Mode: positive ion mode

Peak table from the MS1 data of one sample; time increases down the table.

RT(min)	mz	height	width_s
6.49	145.933	8.1e0	3
6.49	140.959	5.3e0	4
6.52	139.990	1.6e1	4
6.54	925.253	2.0e0	4
6.55	169.983	1.5e1	5
6.55	100.508	1.4e1	8
6.55	111.523	7.4e0	8
6.55	116.972	3.0e0	5
6.55	156.969	1.3e1	7
6.56	151.954	3.0e0	5
6.57	145.937	1.4e1	3
6.57	143.956	6.2e0	5
6.58	111.518	4.5e0	5
6.59	112.959	1.3e1	15
6.59	182.983	1.2e1	3
6.59	127.971	3.0e0	4
6.60	258.889	9.4e0	5
6.60	101.013	3.0e0	2
6.60	114.974	1.6e1	15
6.60	100.013	6.1e0	4
6.61	115.968	2.0e1	6
6.61	137.995	6.1e0	3
6.61	223.986	3.0e0	3
6.62	111.985	2.1e1	11
6.64	101.008	3.0e0	3
6.65	149.956	9.1e0	7
6.65	494.811	3.0e0	5
6.67	241.890	1.4e1	5
6.68	111.518	1.1e1	5
6.68	102.507	3.0e0	6
6.69	158.004	2.0e1	7
6.70	115.968	2.1e1	4
6.71	112.017	3.2e1	3
6.71	102.017	9.4e0	5
6.71	125.971	3.0e0	4
6.73	127.967	4.1e0	7
6.74	111.522	1.1e1	4
6.76	169.984	2.1e1	11
6.76	143.037	5.1e0	5
6.77	208.945	7.1e0	5
